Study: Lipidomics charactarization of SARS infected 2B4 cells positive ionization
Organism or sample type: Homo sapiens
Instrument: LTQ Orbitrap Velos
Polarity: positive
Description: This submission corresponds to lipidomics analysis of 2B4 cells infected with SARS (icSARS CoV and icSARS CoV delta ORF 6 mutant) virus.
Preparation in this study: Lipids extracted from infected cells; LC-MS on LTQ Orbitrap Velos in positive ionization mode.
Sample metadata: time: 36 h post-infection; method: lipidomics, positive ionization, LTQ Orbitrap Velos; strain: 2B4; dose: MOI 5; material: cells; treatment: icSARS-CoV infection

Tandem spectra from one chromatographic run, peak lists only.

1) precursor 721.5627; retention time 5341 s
704.6238, 22
703.0588, 14
661.6247, 13
606.5678, 100
597.5200, 19
595.4542, 75
591.0135, 18
469.2194, 13
185.0181, 22
184.0394, 71

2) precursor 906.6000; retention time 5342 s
889.6796, 11
847.8022, 10
821.6047, 100
752.7368, 11
747.6465, 22
646.5513, 19
623.6550, 12
607.7405, 19
605.7472, 17
508.5019, 17

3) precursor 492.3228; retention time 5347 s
483.5013, 15
475.3743, 100
474.3925, 44
473.5260, 21
440.4416, 8
433.2047, 9
380.4028, 11
357.0801, 8
228.8715, 7
199.1209, 7

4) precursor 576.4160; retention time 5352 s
559.6669, 85
558.6254, 100
533.6786, 34
502.4673, 44
489.4386, 60
440.2868, 31
339.3766, 33
314.3290, 42
237.2256, 75
163.1848, 32

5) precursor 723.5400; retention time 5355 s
714.2422, 7
706.6575, 10
705.5892, 13
664.5776, 14
599.5760, 100
597.5264, 16
577.6868, 10
360.2906, 10
359.3768, 7
249.2434, 11

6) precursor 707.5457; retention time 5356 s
689.6019, 6
592.5723, 11
583.5335, 8
580.5267, 5
562.4222, 5
561.5060, 6
559.7811, 5
234.8000, 6
185.0568, 8
183.9989, 100

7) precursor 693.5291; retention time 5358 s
693.5307, 100
676.5013, 29
675.5460, 70
587.5869, 12
569.5783, 30
448.3944, 13
423.3138, 17
310.1735, 19
256.2301, 12
184.0948, 42

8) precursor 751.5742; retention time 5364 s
733.4960, 97
627.4683, 59
392.3701, 32
391.3233, 52
390.3284, 100
388.4090, 60
387.4745, 49
365.3208, 79
364.3286, 84
362.3331, 38

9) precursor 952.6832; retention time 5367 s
934.6824, 65
892.5252, 31
867.5875, 100
863.7687, 26
795.7625, 25
679.7017, 29
669.1146, 23
665.9988, 41
653.6339, 32
453.3248, 24

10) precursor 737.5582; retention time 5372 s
719.8824, 32
706.9959, 14
679.7300, 10
613.6315, 15
608.6302, 10
601.6624, 17
475.3833, 30
263.2348, 100
185.0941, 9
184.0160, 11

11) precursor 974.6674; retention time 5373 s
938.7764, 18
843.6270, 100
838.7257, 51
835.9155, 23
814.6985, 19
790.1266, 36
732.3288, 34
677.6827, 25
655.5410, 48
627.8229, 44

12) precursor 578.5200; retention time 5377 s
504.5882, 35
322.3974, 25
321.3531, 23
266.3149, 96
265.2548, 100
248.2682, 27
240.2410, 30
239.2251, 55
238.1542, 21
237.2697, 23

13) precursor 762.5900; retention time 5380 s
744.5293, 5
719.5383, 10
621.6750, 7
578.4167, 5
577.5404, 57
547.6809, 3
289.3149, 4
186.0512, 16
185.0331, 24
184.0022, 100

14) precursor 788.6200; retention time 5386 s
771.6289, 18
770.6001, 6
729.5408, 14
690.7375, 3
647.6590, 11
607.5620, 4
603.6288, 66
504.4709, 6
185.0544, 10
184.0343, 100

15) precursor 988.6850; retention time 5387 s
942.7447, 13
925.7031, 18
903.6847, 100
866.7025, 20
861.6172, 13
840.8252, 20
717.8466, 31
692.5176, 14
605.7672, 13
604.7886, 27

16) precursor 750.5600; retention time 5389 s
733.8829, 10
732.6608, 21
626.5653, 27
609.5841, 8
392.3608, 29
390.2433, 44
387.3461, 32
364.3172, 100
361.2924, 16
359.3867, 10

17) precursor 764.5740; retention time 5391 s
747.4142, 16
746.7981, 41
722.4666, 20
721.5091, 25
623.5052, 100
605.7274, 20
521.4978, 29
505.4935, 17
493.4175, 43
184.1363, 20

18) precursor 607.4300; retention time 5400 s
589.6523, 8
551.3190, 100
532.5629, 8
495.4682, 8
322.3035, 12
268.2676, 12
267.2100, 23
266.2970, 29
265.2723, 21
247.2616, 6
